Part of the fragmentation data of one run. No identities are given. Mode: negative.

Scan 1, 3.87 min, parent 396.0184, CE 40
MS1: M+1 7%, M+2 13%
79.958[13]
124.008[100]
201.072[42]
202.079[92]
203.087[92]
268.932[3]
271.004[18]

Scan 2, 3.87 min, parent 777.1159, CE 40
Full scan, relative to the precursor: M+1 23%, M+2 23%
121.096[3]
124.007[33]
201.071[40]
202.079[100]
203.087[92]
271.004[31]
342.697[3]
396.017[4]

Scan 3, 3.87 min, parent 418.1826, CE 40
79.957[6]
124.008[100]
201.071[5]
202.079[16]
203.087[15]
271.004[23]

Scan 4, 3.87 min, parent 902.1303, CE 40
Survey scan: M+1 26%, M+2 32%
124.008[9]
201.071[33]
202.079[100]
203.087[83]
271.005[9]
599.507[4]
627.290[3]

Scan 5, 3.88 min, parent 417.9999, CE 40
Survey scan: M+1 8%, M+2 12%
79.957[6]
124.007[100]
201.072[15]
202.079[33]
203.087[32]
271.004[28]

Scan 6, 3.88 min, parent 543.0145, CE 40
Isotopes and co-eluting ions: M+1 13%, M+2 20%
61.018[3]
69.020[3]
124.008[10]
136.918[3]
201.071[36]
202.079[100]
203.087[91]
241.164[3]
271.005[7]
284.106[3]

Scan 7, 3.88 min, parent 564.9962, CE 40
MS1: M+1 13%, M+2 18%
124.007[55]
126.003[7]
201.071[37]
202.079[97]
203.087[100]
271.005[17]
496.889[3]

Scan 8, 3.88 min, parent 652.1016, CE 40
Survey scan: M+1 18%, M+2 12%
59.014[5]
85.081[4]
88.040[19]
89.044[3]
124.008[11]
130.063[4]
141.017[4]
170.044[6]
201.072[34]
202.079[100]
203.087[93]
300.012[3]

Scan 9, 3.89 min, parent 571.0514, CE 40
59.014[3]
88.041[3]
159.209[3]
201.072[40]
202.079[100]
203.087[98]

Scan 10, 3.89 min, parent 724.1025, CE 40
181.091[3]
201.072[40]
202.079[100]
203.087[100]
433.446[4]
434.134[4]
501.835[3]

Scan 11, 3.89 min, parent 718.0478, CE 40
59.014[20]
61.989[9]
141.017[23]
142.021[9]
143.021[5]
143.992[7]
201.071[31]
202.079[100]
203.087[94]

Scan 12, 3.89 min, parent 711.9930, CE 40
98.948[3]
153.032[3]
201.072[39]
202.079[100]
203.087[98]
290.035[3]
459.063[3]
630.979[4]
692.831[4]

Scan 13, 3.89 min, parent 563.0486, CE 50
59.014[6]
124.008[4]
126.003[5]
141.018[4]
201.071[34]
202.079[92]
203.087[100]
372.854[3]
545.963[3]

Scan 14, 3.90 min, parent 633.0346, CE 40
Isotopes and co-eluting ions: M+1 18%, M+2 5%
59.014[63]
141.017[100]
201.071[4]
202.079[9]
203.087[8]
223.020[16]
305.024[20]
387.027[4]

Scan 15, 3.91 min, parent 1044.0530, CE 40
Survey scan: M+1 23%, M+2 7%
59.014[47]
60.017[4]
141.017[100]
142.020[15]
201.071[6]
202.079[15]
203.087[14]
223.020[11]
305.023[17]
306.027[7]
387.026[22]
388.030[13]
469.030[10]
470.033[8]
551.034[4]
552.034[4]

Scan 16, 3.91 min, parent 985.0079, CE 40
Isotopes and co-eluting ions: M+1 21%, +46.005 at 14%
59.014[27]
141.017[60]
201.071[18]
202.079[43]
203.087[44]
246.981[100]
328.984[51]
410.987[39]
492.990[28]
574.993[28]
656.997[12]

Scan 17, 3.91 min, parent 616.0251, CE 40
59.014[11]
124.008[100]
141.017[13]
201.072[19]
202.079[47]
203.087[43]
206.011[41]
288.014[8]
370.015[3]

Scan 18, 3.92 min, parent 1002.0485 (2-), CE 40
59.014[42]
141.017[100]
142.020[4]
201.072[25]
202.079[60]
203.087[65]
223.020[16]
305.023[18]
387.026[16]
469.032[11]
551.034[8]
633.034[4]
715.033[3]

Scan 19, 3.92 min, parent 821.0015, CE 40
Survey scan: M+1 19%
59.014[38]
141.017[60]
182.989[3]
201.072[18]
202.079[40]
203.087[44]
246.981[100]
328.985[41]
410.988[68]
492.990[18]
574.995[8]

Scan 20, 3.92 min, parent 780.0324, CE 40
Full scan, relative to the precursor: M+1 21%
59.014[17]
79.958[3]
124.008[100]
141.017[23]
201.071[27]
202.079[71]
203.087[69]
206.010[41]
288.013[14]
305.025[6]
370.016[14]
452.018[5]

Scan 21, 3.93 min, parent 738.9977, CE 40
59.014[42]
141.017[62]
164.978[4]
182.989[4]
201.072[19]
202.079[48]
203.087[57]
246.981[100]
328.984[52]
410.987[72]
492.989[8]

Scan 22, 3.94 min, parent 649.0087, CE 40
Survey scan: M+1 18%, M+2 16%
59.014[77]
141.017[100]
201.071[22]
202.079[53]
203.087[57]
223.020[20]
305.024[26]
387.026[5]

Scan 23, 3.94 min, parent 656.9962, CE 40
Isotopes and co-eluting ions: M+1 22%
59.014[56]
141.017[66]
164.979[3]
201.072[21]
202.079[59]
203.087[60]
246.981[100]
328.984[72]
410.987[44]

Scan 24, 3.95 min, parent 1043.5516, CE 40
59.014[48]
141.017[100]
142.020[3]
201.071[8]
202.079[18]
203.087[19]
223.020[12]
305.023[20]
387.026[29]
469.029[16]
551.032[5]

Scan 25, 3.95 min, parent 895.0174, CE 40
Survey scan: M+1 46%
59.014[59]
141.017[100]
201.072[34]
202.079[97]
203.087[81]
223.020[16]
305.023[31]
305.703[3]
387.025[26]
469.030[9]

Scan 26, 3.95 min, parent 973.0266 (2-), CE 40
59.014[10]
106.639[4]
109.036[3]
116.853[3]
141.017[27]
201.072[38]
202.079[100]
203.087[81]
246.983[10]
305.026[5]
328.986[10]
387.030[3]
410.984[5]
1729.569[3]

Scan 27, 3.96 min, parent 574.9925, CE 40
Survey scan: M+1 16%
59.014[71]
65.913[3]
69.050[3]
73.881[3]
93.064[3]
103.954[3]
141.017[76]
157.821[3]
164.977[4]
182.989[6]
201.072[46]
202.079[100]
203.087[100]
246.981[99]
275.270[3]
285.053[3]
328.985[95]
410.989[17]

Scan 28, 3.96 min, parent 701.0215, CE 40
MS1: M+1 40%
59.014[35]
127.001[25]
141.017[51]
201.072[32]
202.079[92]
203.087[100]
209.005[8]
223.020[9]
291.008[12]
305.024[12]
335.791[3]
387.028[4]

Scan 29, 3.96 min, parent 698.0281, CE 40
59.014[16]
124.008[95]
141.017[18]
201.072[39]
202.079[97]
203.087[100]
206.010[44]
223.020[4]
288.013[9]
305.024[6]
370.017[12]

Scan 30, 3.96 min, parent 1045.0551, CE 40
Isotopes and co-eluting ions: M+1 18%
59.014[36]
60.017[4]
141.017[67]
142.020[10]
143.022[9]
201.071[40]
202.079[100]
203.087[99]
223.020[5]
305.025[12]
307.030[5]
381.023[3]
387.027[12]
388.029[8]
389.032[7]
469.030[8]
470.031[4]
471.033[5]
892.312[3]

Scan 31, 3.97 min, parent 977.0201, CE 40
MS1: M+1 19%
59.014[44]
141.017[82]
141.039[3]
201.071[37]
202.079[93]
203.087[100]
223.021[7]
305.023[25]
387.028[25]
469.029[9]
551.035[4]
831.356[3]
950.371[3]

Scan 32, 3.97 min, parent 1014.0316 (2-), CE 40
59.014[16]
83.174[3]
141.017[30]
201.071[41]
201.093[4]
202.079[100]
203.030[4]
203.053[4]
203.087[93]
243.351[3]
246.981[14]
305.025[5]
328.985[12]
410.987[6]
421.509[3]
495.879[3]
739.003[3]
1406.185[3]
1528.305[4]

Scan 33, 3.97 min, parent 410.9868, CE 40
59.014[56]
141.017[36]
182.988[3]
201.072[25]
202.079[100]
203.087[79]
246.981[49]
328.984[11]

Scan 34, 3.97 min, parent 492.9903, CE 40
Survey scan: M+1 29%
59.014[44]
141.017[39]
201.071[36]
202.056[6]
202.079[100]
203.052[3]
203.087[89]
246.981[43]
328.984[36]

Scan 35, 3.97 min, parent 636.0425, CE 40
59.014[18]
61.988[21]
141.017[17]
142.021[5]
143.022[6]
143.992[15]
201.072[31]
202.079[100]
203.087[92]
223.020[4]
305.027[3]
606.916[3]

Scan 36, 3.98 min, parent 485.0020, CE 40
59.014[54]
107.030[3]
141.017[65]
201.072[36]
202.079[100]
203.087[98]
223.021[9]

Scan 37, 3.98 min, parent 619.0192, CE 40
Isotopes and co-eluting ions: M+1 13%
59.014[29]
127.002[20]
141.017[33]
194.991[3]
201.071[37]
202.079[100]
203.087[89]
209.004[4]
223.020[7]
291.008[7]
305.023[9]

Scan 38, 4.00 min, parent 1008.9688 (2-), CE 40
59.014[8]
68.348[3]
95.410[3]
129.170[3]
141.017[8]
188.940[9]
201.071[31]
202.079[97]
203.052[3]
203.087[100]
270.942[24]
352.945[17]
434.951[13]
473.593[3]
516.950[4]
576.256[3]
598.957[10]
680.958[9]
762.972[4]

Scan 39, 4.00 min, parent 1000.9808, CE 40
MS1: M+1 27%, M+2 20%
59.014[12]
141.017[26]
201.072[41]
202.079[94]
203.087[100]
246.981[38]
282.222[4]
328.985[20]
410.988[14]
492.991[12]
574.994[11]
656.998[4]
717.365[3]

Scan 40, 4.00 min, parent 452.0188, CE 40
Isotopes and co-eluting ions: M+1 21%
59.014[5]
124.007[63]
201.071[39]
202.079[100]
203.051[4]
203.087[93]
206.011[21]
375.797[3]

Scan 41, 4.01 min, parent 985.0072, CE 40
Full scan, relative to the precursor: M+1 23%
59.014[29]
141.017[50]
201.072[44]
202.079[95]
203.087[100]
246.981[79]
247.014[4]
273.046[3]
319.203[3]
328.985[50]
410.987[30]
492.990[25]
574.992[22]
656.998[9]

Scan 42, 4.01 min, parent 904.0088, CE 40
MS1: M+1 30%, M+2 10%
59.014[15]
141.017[15]
142.021[4]
201.071[39]
202.079[100]
203.087[92]
233.251[3]
246.982[18]
247.984[6]
328.986[8]
410.990[7]
411.993[5]
455.069[3]
492.987[4]
575.997[4]

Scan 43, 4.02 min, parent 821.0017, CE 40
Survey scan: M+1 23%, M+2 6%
59.014[42]
141.017[56]
182.989[3]
201.071[36]
202.079[81]
203.087[75]
246.981[100]
247.013[5]
328.984[41]
410.987[68]
492.989[19]
574.991[8]

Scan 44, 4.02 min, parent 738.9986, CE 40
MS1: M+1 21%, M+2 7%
59.014[47]
141.017[65]
182.990[4]
201.071[31]
202.079[77]
203.087[75]
246.982[100]
247.014[5]
328.985[61]
410.988[77]
492.992[10]

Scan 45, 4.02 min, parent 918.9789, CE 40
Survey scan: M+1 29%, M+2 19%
59.014[12]
141.017[24]
181.151[4]
201.072[39]
202.079[97]
203.087[100]
246.981[35]
328.985[14]
400.868[3]
410.992[19]
421.434[3]
492.990[9]
574.994[4]

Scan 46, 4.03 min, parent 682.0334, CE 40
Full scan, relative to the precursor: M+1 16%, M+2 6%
59.014[29]
63.963[6]
108.013[20]
141.017[43]
145.967[3]
159.002[3]
190.015[16]
201.072[32]
202.079[95]
202.103[6]
203.087[100]
223.020[7]
272.017[4]
305.024[9]
354.022[4]

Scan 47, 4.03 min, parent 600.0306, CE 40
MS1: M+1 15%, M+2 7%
59.014[34]
63.963[6]
108.013[28]
141.017[46]
190.016[19]
201.050[4]
201.072[43]
202.079[100]
203.087[99]
223.021[6]
272.019[5]
305.024[9]
326.936[3]
359.266[3]
401.361[3]

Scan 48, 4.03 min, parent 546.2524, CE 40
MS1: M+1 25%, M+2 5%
74.025[4]
113.036[6]
127.052[7]
130.063[9]
169.099[3]
201.072[33]
202.079[100]
203.087[78]
486.229[4]
516.241[16]
546.253[33]

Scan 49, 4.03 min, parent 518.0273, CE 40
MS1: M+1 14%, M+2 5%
59.014[30]
63.963[10]
108.012[30]
141.017[37]
190.016[25]
201.071[31]
202.079[95]
203.087[100]
371.020[3]

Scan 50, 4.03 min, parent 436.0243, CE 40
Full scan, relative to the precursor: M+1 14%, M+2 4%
59.014[35]
63.962[18]
64.970[3]
108.013[52]
141.017[33]
145.966[5]
190.016[33]
201.071[36]
202.079[100]
203.030[3]
203.087[91]

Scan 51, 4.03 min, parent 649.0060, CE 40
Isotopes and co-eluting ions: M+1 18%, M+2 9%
59.014[21]
108.013[10]
141.017[34]
190.016[8]
201.072[33]
202.079[98]
203.087[100]
223.020[9]
305.023[8]
606.889[4]

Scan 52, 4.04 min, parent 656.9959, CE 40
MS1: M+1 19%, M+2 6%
59.014[33]
141.017[41]
182.990[3]
201.072[40]
202.079[100]
202.103[4]
203.032[5]
203.087[98]
246.981[56]
317.124[3]
328.985[49]
410.987[28]
444.016[4]

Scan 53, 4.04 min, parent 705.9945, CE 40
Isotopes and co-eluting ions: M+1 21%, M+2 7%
59.014[21]
63.963[10]
108.013[8]
141.017[27]
201.072[44]
202.079[100]
203.087[91]
219.083[4]
246.982[28]
251.932[9]
295.980[8]
328.986[19]
377.981[14]
410.988[11]
459.982[8]
639.040[3]

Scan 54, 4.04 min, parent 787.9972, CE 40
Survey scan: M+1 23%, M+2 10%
56.051[3]
59.014[15]
63.963[8]
108.013[5]
141.017[21]
201.071[36]
202.079[100]
203.029[4]
203.087[96]
246.981[30]
251.932[4]
295.979[7]
328.986[15]
377.985[7]
410.988[11]
459.986[10]

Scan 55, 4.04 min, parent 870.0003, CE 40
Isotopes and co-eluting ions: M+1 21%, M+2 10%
59.014[10]
63.963[5]
108.013[6]
141.017[15]
201.072[40]
202.079[94]
202.103[5]
203.087[100]
246.981[19]
295.982[4]
328.986[9]
377.984[4]
410.987[11]
459.985[7]

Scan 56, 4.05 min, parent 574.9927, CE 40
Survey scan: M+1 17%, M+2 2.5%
59.014[21]
141.017[26]
201.072[38]
202.079[100]
203.087[92]
246.982[26]
328.984[30]
335.688[3]

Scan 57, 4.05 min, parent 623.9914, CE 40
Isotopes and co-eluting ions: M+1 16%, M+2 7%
59.014[14]
63.963[8]
108.012[4]
141.018[9]
201.071[42]
202.079[100]
203.087[92]
246.982[13]
251.929[5]
328.987[11]
377.985[11]

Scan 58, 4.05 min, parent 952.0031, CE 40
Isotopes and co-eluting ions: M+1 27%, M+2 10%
59.014[8]
63.962[4]
108.013[4]
141.017[11]
145.965[3]
201.072[32]
202.079[100]
203.087[99]
246.982[14]
328.984[4]
410.987[7]
832.237[3]

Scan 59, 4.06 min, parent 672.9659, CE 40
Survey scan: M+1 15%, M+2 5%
59.014[18]
108.013[3]
141.017[24]
201.072[38]
202.079[85]
203.087[100]
246.982[29]
328.986[20]
410.988[12]
606.894[3]

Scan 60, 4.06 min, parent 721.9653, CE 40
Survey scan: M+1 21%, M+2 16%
59.014[9]
63.963[4]
108.012[4]
124.008[5]
141.017[10]
201.071[38]
202.079[96]
203.051[3]
203.087[100]
246.982[12]
251.931[5]
295.978[3]
328.986[10]
377.984[5]
410.988[4]
459.985[4]
606.908[4]

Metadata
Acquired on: Thermo Orbitrap Exploris 120
This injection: run type: pooled QC; material: Colon; chromatography: HILIC; Premier ZHILIC column (2.1 × 100 mm, 1.7 μm)
Study: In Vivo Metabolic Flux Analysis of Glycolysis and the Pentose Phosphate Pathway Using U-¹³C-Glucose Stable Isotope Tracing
